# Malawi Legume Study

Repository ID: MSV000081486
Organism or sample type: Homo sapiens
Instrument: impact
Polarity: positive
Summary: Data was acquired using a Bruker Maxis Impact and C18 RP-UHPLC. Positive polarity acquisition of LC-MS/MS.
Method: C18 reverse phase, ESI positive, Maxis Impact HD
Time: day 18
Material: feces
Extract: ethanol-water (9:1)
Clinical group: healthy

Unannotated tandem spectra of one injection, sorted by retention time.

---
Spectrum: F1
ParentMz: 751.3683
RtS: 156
peaks:
  138.055: 36
  139.055: 12
  168.067: 39
  169.072: 9
  181.091: 5
  186.073: 11
  199.107: 9
  204.087: 51
  205.090: 6
  215.142: 5
  229.123: 5
  313.151: 6
  347.191: 9
  366.141: 100
  367.135: 8
  545.293: 27
  546.294: 5
  569.226: 6
  591.404: 5
  624.189: 6
  670.366: 9
  670.854: 7

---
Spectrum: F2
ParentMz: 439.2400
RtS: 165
peaks:
  121.064: 8
  147.042: 12
  149.059: 35
  150.067: 2
  203.115: 2
  204.104: 6
  206.117: 100
  207.122: 9
  218.112: 2
  220.134: 9
  237.158: 4
  274.192: 3
  275.167: 3
  277.190: 8
  292.201: 16
  294.216: 2
  424.260: 4
  425.246: 4
  439.243: 7

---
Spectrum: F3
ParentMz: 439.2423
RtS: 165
peaks:
  121.065: 10
  147.043: 15
  148.045: 3
  148.074: 3
  149.059: 31
  150.063: 2
  203.121: 2
  204.100: 10
  205.103: 3
  206.068: 2
  206.118: 100
  207.120: 6
  220.132: 7
  237.158: 2
  277.190: 6
  292.203: 14
  293.212: 2
  294.214: 2
  424.264: 5
  425.243: 4
  439.241: 8

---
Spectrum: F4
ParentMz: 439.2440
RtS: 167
peaks:
  119.051: 3
  121.063: 6
  147.044: 23
  148.047: 3
  148.076: 3
  149.058: 21
  203.118: 4
  204.099: 10
  206.117: 100
  207.123: 5
  220.133: 4
  221.139: 4
  277.194: 3
  292.202: 20
  293.205: 5
  294.215: 3
  376.969: 3
  381.974: 3
  399.065: 2
  425.238: 3
  426.249: 3
  439.249: 5

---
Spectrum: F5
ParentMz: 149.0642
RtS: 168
peaks:
  105.032: 100
  106.034: 18
  127.106: 23
  146.024: 24

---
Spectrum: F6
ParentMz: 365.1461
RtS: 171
peaks:
  85.027: 51
  129.072: 64
  130.067: 55
  136.062: 55
  157.077: 51
  169.138: 77
  171.058: 51
  189.025: 51
  208.204: 55
  215.093: 57
  243.098: 100
  246.921: 53
  258.272: 68
  262.023: 55
  264.139: 66
  274.975: 55
  291.034: 83
  292.986: 70
  306.943: 68
  315.133: 57
  342.886: 68
  348.169: 60

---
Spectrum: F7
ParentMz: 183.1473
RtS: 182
peaks:
  85.067: 5
  113.964: 7
  125.037: 7
  125.058: 7
  131.974: 6
  137.078: 10
  143.997: 4
  145.948: 6
  156.140: 100
  157.142: 4
  158.134: 4
  159.966: 14
  161.093: 4
  171.064: 6
  177.027: 6
  183.149: 62

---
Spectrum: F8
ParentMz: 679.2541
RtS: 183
peaks:
  97.032: 6
  238.964: 5
  275.016: 5
  303.079: 5
  325.993: 5
  337.103: 44
  338.111: 11
  345.040: 5
  355.022: 5
  363.099: 5
  365.137: 100
  365.180: 5
  366.131: 14
  369.233: 6
  375.350: 6
  403.005: 5
  430.404: 7
  540.236: 5
  560.401: 5
  561.658: 5
  565.181: 5
  583.516: 5

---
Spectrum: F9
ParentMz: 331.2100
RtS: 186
peaks:
  105.032: 5
  144.995: 2
  149.060: 100
  150.064: 4
  164.914: 3
  166.089: 2
  185.142: 2
  201.979: 3
  242.094: 2
  252.147: 2
  253.064: 2
  283.098: 3
  326.160: 3
  329.189: 8
  331.207: 64

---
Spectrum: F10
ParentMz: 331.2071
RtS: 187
peaks:
  105.032: 5
  149.060: 100
  150.064: 11
  160.115: 2
  200.092: 3
  203.016: 2
  301.115: 2
  315.115: 2
  329.123: 2
  329.194: 10
  331.208: 86

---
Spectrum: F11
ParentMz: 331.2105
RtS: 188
peaks:
  149.059: 99
  150.061: 8
  184.097: 4
  329.129: 4
  329.193: 9
  331.207: 100

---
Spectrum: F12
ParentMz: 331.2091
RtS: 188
peaks:
  105.030: 3
  149.059: 100
  150.062: 9
  261.063: 2
  329.191: 11
  331.209: 93

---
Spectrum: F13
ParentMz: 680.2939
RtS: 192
peaks:
  76.027: 5
  95.053: 6
  131.025: 4
  144.040: 6
  216.044: 5
  225.021: 4
  264.973: 5
  281.128: 5
  299.103: 5
  337.113: 47
  338.105: 10
  339.175: 4
  365.136: 100
  366.138: 29
  367.139: 9
  370.149: 4
  393.090: 4
  500.985: 4
  501.158: 4
  504.209: 4
  508.567: 5
  575.324: 5

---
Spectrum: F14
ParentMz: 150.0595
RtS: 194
peaks:
  77.038: 16
  105.032: 100
  150.060: 39

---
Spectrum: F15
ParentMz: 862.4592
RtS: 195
peaks:
  140.072: 17
  204.094: 10
  337.106: 14
  365.075: 11
  426.947: 9
  443.143: 15
  469.914: 12
  493.006: 11
  529.550: 10
  533.356: 9
  545.203: 12
  619.258: 13
  621.884: 9
  661.342: 9
  663.151: 11
  682.823: 9
  685.087: 10
  716.402: 9
  745.180: 9
  774.307: 10
  860.079: 9
  862.456: 100

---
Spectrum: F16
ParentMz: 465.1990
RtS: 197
peaks:
  101.059: 6
  151.149: 6
  166.077: 7
  169.004: 6
  195.943: 10
  214.882: 6
  248.000: 7
  249.061: 6
  314.956: 5
  336.185: 5
  354.080: 7
  359.028: 7
  365.111: 6
  373.022: 6
  376.044: 6
  391.085: 8
  392.069: 6
  394.017: 6
  404.117: 5
  425.170: 5
  437.186: 5
  465.205: 100

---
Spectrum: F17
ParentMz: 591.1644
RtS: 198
peaks:
  230.068: 12
  239.152: 8
  290.928: 10
  323.923: 10
  327.053: 9
  335.080: 9
  337.108: 100
  338.107: 23
  339.111: 13
  343.171: 10
  355.067: 11
  366.151: 8
  424.946: 10
  430.013: 11
  430.444: 9
  453.336: 10
  472.863: 9
  488.098: 10
  502.002: 10
  509.963: 9
  514.596: 10
  577.247: 9

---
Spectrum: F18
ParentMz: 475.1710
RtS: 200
peaks:
  133.091: 7
  154.121: 7
  194.103: 7
  201.084: 6
  210.239: 11
  211.121: 7
  213.044: 7
  213.140: 7
  225.101: 11
  241.103: 9
  274.981: 7
  297.682: 7
  299.041: 7
  299.138: 100
  300.034: 6
  300.139: 19
  311.143: 8
  341.191: 6
  373.865: 6
  388.033: 6
  454.777: 8
  475.170: 39

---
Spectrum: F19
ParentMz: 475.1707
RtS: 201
peaks:
  98.988: 6
  142.989: 6
  178.063: 5
  180.895: 7
  195.096: 6
  223.023: 5
  225.110: 6
  229.133: 5
  258.134: 7
  268.968: 6
  269.967: 6
  271.062: 5
  271.144: 6
  272.150: 6
  299.074: 6
  299.141: 100
  300.141: 35
  321.159: 7
  322.879: 5
  326.929: 5
  358.152: 5
  441.966: 6

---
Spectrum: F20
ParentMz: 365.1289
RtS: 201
peaks:
  99.044: 54
  116.070: 54
  180.019: 73
  192.999: 57
  197.012: 73
  219.003: 68
  224.938: 70
  240.979: 100
  241.131: 78
  243.104: 78
  252.091: 65
  257.186: 59
  265.980: 76
  272.880: 54
  283.022: 57
  291.193: 54
  299.053: 92
  330.024: 70
  338.222: 62
  345.078: 86
  347.312: 62
  357.110: 62

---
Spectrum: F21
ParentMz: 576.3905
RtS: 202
peaks:
  115.056: 11
  171.165: 10
  204.129: 7
  233.076: 16
  253.188: 10
  254.106: 8
  276.940: 8
  311.132: 8
  324.924: 7
  330.036: 7
  338.264: 12
  365.142: 8
  367.046: 10
  380.210: 7
  396.187: 11
  415.328: 11
  462.306: 10
  485.259: 11
  486.826: 8
  489.206: 9
  533.419: 9
  576.397: 100

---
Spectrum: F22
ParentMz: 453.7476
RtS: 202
peaks:
  107.088: 7
  114.094: 8
  129.054: 21
  140.064: 8
  147.063: 8
  156.013: 8
  174.132: 9
  177.017: 8
  203.056: 9
  214.997: 8
  253.192: 9
  257.045: 8
  274.062: 8
  283.111: 10
  365.145: 8
  391.028: 13
  391.245: 8
  393.234: 9
  402.205: 12
  414.334: 18
  432.977: 7
  453.743: 100

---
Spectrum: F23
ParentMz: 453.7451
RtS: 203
peaks:
  85.027: 13
  86.036: 4
  97.031: 4
  97.064: 4
  114.091: 8
  127.043: 4
  129.060: 3
  145.052: 4
  145.099: 4
  147.064: 5
  147.116: 6
  151.113: 4
  213.164: 5
  256.935: 4
  281.118: 4
  300.957: 4
  351.129: 4
  414.333: 18
  415.335: 8
  445.215: 4
  451.203: 4
  453.746: 100

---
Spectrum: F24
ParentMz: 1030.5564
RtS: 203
peaks:
  80.944: 4
  129.052: 7
  144.129: 5
  182.954: 4
  253.187: 7
  337.099: 4
  414.346: 5
  415.337: 6
  421.390: 4
  576.224: 4
  581.151: 4
  655.815: 4
  686.974: 7
  690.467: 4
  695.015: 4
  798.164: 4
  809.606: 5
  868.525: 5
  884.656: 4
  891.173: 5
  1012.546: 4
  1030.562: 100

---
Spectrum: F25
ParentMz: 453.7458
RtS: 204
peaks:
  129.053: 8
  137.080: 2
  142.115: 2
  147.067: 11
  151.101: 2
  157.100: 6
  158.101: 2
  179.004: 4
  183.121: 3
  219.019: 2
  253.196: 3
  265.050: 2
  300.936: 2
  337.099: 3
  347.107: 2
  382.684: 3
  390.893: 2
  414.060: 3
  414.335: 22
  415.339: 4
  417.207: 3
  453.746: 100

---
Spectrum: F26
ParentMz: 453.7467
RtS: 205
peaks:
  85.026: 7
  93.068: 11
  107.086: 6
  109.104: 6
  129.057: 13
  147.064: 8
  157.099: 6
  223.131: 6
  226.086: 6
  235.105: 6
  253.200: 8
  298.883: 7
  323.232: 7
  337.098: 7
  351.981: 11
  365.102: 6
  382.180: 7
  403.019: 9
  414.330: 21
  425.088: 10
  451.234: 6
  453.746: 100

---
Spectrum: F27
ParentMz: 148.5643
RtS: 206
peaks:
  85.947: 9
  88.013: 14
  95.051: 26
  105.033: 100
  106.037: 9
  115.058: 6
  122.020: 6
  130.027: 12
  130.083: 16
  130.991: 8
  132.002: 9
  133.086: 12
  146.032: 8

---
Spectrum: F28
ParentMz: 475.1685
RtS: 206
peaks:
  117.995: 9
  148.067: 9
  149.057: 13
  172.941: 9
  178.993: 9
  180.081: 9
  197.102: 9
  230.948: 13
  259.319: 9
  275.971: 9
  299.139: 100
  300.136: 18
  301.169: 14
  315.153: 10
  327.105: 13
  357.004: 15
  405.481: 9
  414.006: 16
  436.035: 10
  458.858: 9
  472.504: 9
  475.171: 60

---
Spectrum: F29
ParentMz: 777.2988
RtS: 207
peaks:
  160.868: 7
  181.086: 7
  185.103: 6
  204.085: 9
  261.098: 9
  267.056: 7
  311.153: 7
  332.121: 8
  354.984: 6
  365.149: 8
  427.092: 7
  443.036: 7
  463.184: 100
  464.176: 17
  465.187: 11
  467.959: 6
  472.263: 6
  513.684: 7
  584.929: 10
  598.961: 6
  606.789: 10
  774.367: 7

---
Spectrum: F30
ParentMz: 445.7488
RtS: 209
peaks:
  121.101: 7
  129.054: 15
  131.003: 7
  135.083: 10
  137.050: 10
  163.143: 8
  182.024: 9
  194.117: 8
  233.025: 10
  245.173: 10
  256.216: 8
  267.019: 7
  308.886: 10
  311.024: 8
  348.396: 7
  365.088: 10
  369.084: 7
  374.691: 10
  379.160: 7
  379.224: 9
  437.272: 8
  445.752: 100

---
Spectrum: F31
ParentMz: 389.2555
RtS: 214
peaks:
  104.069: 3
  123.076: 2
  146.125: 2
  179.005: 2
  191.003: 3
  199.059: 2
  206.111: 2
  216.150: 3
  218.042: 2
  231.026: 3
  253.153: 3
  255.089: 2
  260.911: 3
  275.979: 3
  285.116: 3
  316.953: 3
  334.135: 3
  335.130: 3
  372.257: 3
  383.769: 2
  387.234: 25
  389.251: 100

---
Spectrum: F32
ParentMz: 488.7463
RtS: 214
peaks:
  99.985: 9
  128.927: 13
  129.056: 10
  164.928: 10
  199.119: 9
  226.000: 9
  234.166: 13
  261.032: 11
  290.164: 10
  315.134: 12
  322.653: 10
  330.236: 11
  349.065: 12
  366.118: 10
  390.460: 16
  407.062: 19
  407.161: 9
  415.343: 13
  457.763: 12
  461.196: 12
  480.235: 11
  488.746: 100

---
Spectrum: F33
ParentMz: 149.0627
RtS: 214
peaks:
  105.011: 2
  105.035: 19
  106.029: 2
  132.008: 2
  144.982: 3
  149.060: 100

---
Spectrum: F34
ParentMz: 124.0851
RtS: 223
peaks:
  99.026: 7
  120.979: 4
  124.087: 100

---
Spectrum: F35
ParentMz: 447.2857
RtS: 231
peaks:
  76.041: 47
  137.003: 47
  160.994: 39
  201.106: 44
  230.040: 39
  234.111: 39
  279.003: 42
  285.116: 40
  291.233: 49
  332.958: 39
  338.118: 39
  342.029: 40
  353.110: 56
  355.119: 42
  360.981: 46
  366.654: 53
  371.066: 40
  377.927: 39
  378.148: 56
  381.990: 39
  429.294: 56
  445.230: 100

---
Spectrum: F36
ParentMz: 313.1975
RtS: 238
peaks:
  105.034: 14
  149.059: 100
  150.063: 3
  157.083: 3
  269.115: 4
  305.099: 2
  313.196: 15

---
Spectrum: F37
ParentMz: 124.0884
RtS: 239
peaks:
  107.062: 4
  124.086: 100

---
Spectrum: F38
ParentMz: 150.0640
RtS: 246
peaks:
  95.050: 14
  105.036: 85
  122.016: 17
  128.016: 16
  132.897: 16
  140.983: 24
  150.061: 100

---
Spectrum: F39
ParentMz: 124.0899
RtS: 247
peaks:
  78.035: 4
  84.043: 4
  120.982: 5
  124.087: 100

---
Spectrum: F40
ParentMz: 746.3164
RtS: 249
peaks:
  142.941: 10
  184.110: 10
  188.103: 16
  219.123: 10
  233.035: 11
  287.180: 10
  297.124: 50
  298.120: 23
  299.134: 14
  317.118: 11
  413.017: 13
  465.963: 11
  502.747: 11
  562.125: 13
  583.254: 100
  584.254: 24
  622.015: 12
  630.314: 11
  730.412: 11
  742.423: 11
  743.904: 11
  746.321: 34

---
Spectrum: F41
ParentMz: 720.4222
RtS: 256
peaks:
  80.054: 19
  89.058: 65
  102.069: 28
  117.089: 21
  124.082: 22
  133.085: 100
  144.076: 19
  146.095: 17
  166.090: 17
  168.112: 19
  177.112: 75
  179.101: 15
  210.120: 19
  221.138: 43
  234.152: 17
  265.161: 22
  357.961: 19
  418.114: 15
  455.082: 15
  585.274: 16
  623.374: 16
  718.917: 16

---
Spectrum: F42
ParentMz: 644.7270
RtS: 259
peaks:
  80.055: 10
  87.044: 34
  89.058: 100
  102.067: 19
  117.092: 13
  124.081: 42
  131.070: 10
  133.085: 75
  144.075: 14
  146.094: 36
  164.105: 9
  166.090: 13
  168.108: 14
  175.100: 13
  177.111: 48
  178.114: 10
  199.124: 14
  210.116: 22
  221.141: 32
  243.152: 13
  263.138: 8
  265.172: 10

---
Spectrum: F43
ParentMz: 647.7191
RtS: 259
peaks:
  89.060: 19
  90.062: 4
  102.067: 6
  107.070: 4
  124.081: 7
  133.084: 26
  144.079: 4
  146.092: 11
  155.099: 4
  166.086: 4
  177.112: 32
  178.115: 4
  188.083: 5
  199.124: 5
  221.116: 5
  221.138: 5
  265.165: 8
  276.155: 6
  283.178: 4
  337.106: 100
  338.109: 11
  429.003: 4

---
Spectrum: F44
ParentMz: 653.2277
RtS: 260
peaks:
  89.059: 10
  102.067: 4
  117.093: 3
  124.082: 4
  133.085: 14
  146.092: 3
  155.096: 2
  177.116: 7
  188.102: 4
  190.122: 4
  199.124: 2
  210.115: 4
  221.141: 4
  243.149: 3
  337.058: 5
  337.105: 100
  338.105: 15
  527.309: 2
  651.376: 2

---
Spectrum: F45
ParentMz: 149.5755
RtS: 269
peaks:
  95.049: 11
  104.008: 11
  105.034: 100
  110.067: 10
  114.035: 13
  131.085: 8
  145.032: 13

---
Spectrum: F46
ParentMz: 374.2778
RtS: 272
peaks:
  119.085: 3
  133.100: 4
  145.101: 6
  157.103: 3
  159.116: 4
  183.116: 3
  185.132: 4
  199.150: 5
  201.167: 2
  209.134: 2
  213.165: 8
  227.180: 4
  239.179: 7
  245.154: 7
  254.203: 6
  273.185: 4
  319.243: 3
  337.254: 4
  355.264: 100
  356.267: 32
  357.269: 6
  374.276: 9

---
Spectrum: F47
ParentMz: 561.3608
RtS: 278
peaks:
  117.092: 11
  186.089: 10
  190.246: 14
  200.034: 9
  210.093: 10
  232.940: 8
  244.993: 8
  264.052: 8
  266.977: 9
  377.123: 12
  382.126: 8
  395.962: 9
  408.175: 9
  412.090: 9
  451.283: 9
  470.223: 9
  484.384: 12
  495.209: 10
  505.319: 9
  532.514: 10
  543.364: 8
  561.358: 100

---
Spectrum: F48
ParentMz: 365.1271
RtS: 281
peaks:
  83.084: 57
  133.092: 62
  135.102: 62
  157.124: 76
  165.127: 76
  170.115: 69
  173.136: 57
  183.983: 74
  197.962: 69
  201.040: 48
  203.027: 57
  222.967: 43
  227.947: 40
  277.180: 43
  333.231: 45
  363.221: 100

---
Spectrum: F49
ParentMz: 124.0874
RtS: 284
peaks:
  83.051: 4
  124.087: 100

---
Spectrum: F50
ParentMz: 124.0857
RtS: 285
peaks:
  84.053: 4
  84.960: 11
  124.087: 100

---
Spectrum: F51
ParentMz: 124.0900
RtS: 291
peaks:
  90.947: 100

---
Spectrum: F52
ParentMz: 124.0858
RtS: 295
peaks:
  107.056: 12
  124.086: 100

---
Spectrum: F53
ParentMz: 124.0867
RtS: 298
peaks:
  123.090: 12
  123.118: 4
  124.036: 4
  124.061: 7
  124.086: 100
  124.131: 5

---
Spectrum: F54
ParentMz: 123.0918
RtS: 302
peaks:
  81.071: 45
  107.064: 70
  123.090: 100

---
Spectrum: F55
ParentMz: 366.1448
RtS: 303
peaks:
  132.965: 23
  135.001: 13
  171.085: 13
  174.085: 12
  196.028: 15
  223.874: 17
  228.915: 14
  269.921: 10
  271.229: 12
  271.964: 19
  272.078: 24
  289.039: 23
  295.694: 9
  299.308: 11
  300.320: 11
  307.958: 18
  308.876: 21
  324.169: 17
  342.695: 23
  355.020: 16
  361.927: 12
  366.142: 100

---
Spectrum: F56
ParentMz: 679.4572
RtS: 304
peaks:
  113.067: 4
  184.071: 4
  185.067: 4
  188.937: 4
  259.200: 4
  262.897: 3
  337.105: 48
  338.101: 10
  339.100: 4
  365.137: 52
  366.141: 12
  367.138: 4
  379.121: 4
  404.140: 3
  444.249: 4
  460.950: 3
  527.683: 3
  538.513: 4
  555.280: 3
  589.978: 4
  647.576: 3
  679.459: 100

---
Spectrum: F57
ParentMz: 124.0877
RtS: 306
peaks:
  83.044: 3
  84.046: 3
  84.960: 3
  115.964: 4
  124.087: 100

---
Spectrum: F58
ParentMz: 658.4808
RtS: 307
peaks:
  117.091: 100
  118.093: 18
  145.029: 9
  157.132: 10
  175.132: 26
  176.137: 18
  233.176: 40
  243.122: 13
  251.180: 13
  291.210: 16
  292.223: 10
  309.226: 9
  328.902: 10
  362.015: 9
  367.270: 8
  374.181: 8
  485.100: 9
  501.148: 9
  572.208: 10
  610.235: 13
  623.458: 9
  642.349: 11

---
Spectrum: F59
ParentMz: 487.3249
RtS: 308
peaks:
  130.038: 6
  156.076: 6
  193.028: 6
  227.057: 6
  230.013: 6
  239.187: 7
  242.102: 8
  267.108: 9
  285.942: 7
  313.271: 12
  313.305: 7
  324.162: 8
  356.977: 7
  410.660: 7
  431.246: 11
  438.173: 7
  447.235: 6
  449.219: 8
  449.261: 9
  465.071: 11
  485.262: 8
  487.322: 100

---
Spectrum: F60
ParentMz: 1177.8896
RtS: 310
peaks:
  161.137: 2
  203.180: 4
  229.200: 3
  257.224: 3
  275.196: 2
  339.262: 3
  357.278: 100
  358.283: 21
  375.249: 3
  375.291: 13
  376.299: 3
  783.293: 2
  785.593: 26
  786.598: 20
  787.600: 8

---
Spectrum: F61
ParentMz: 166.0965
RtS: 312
peaks:
  84.958: 33
  124.087: 31
  125.073: 9
  125.096: 8
  125.983: 8
  129.988: 7
  148.083: 9
  152.998: 7
  162.004: 10
  166.098: 100

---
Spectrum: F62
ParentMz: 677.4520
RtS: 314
peaks:
  86.100: 11
  162.115: 13
  193.087: 8
  219.122: 7
  227.144: 8
  249.997: 7
  280.060: 7
  301.003: 8
  309.911: 7
  337.072: 13
  337.109: 35
  365.136: 100
  366.134: 35
  467.926: 10
  471.109: 7
  474.168: 8
  538.518: 8
  539.646: 9
  561.364: 10
  599.756: 7
  640.349: 9
  677.446: 34

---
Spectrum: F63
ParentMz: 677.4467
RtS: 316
peaks:
  117.089: 7
  133.089: 7
  147.000: 10
  158.990: 9
  186.075: 9
  192.089: 7
  337.104: 25
  338.106: 15
  350.811: 10
  357.179: 10
  360.210: 7
  365.135: 29
  365.202: 8
  366.134: 17
  381.054: 8
  532.341: 7
  536.554: 7
  538.522: 13
  562.978: 7
  616.628: 10
  674.713: 7
  677.443: 100
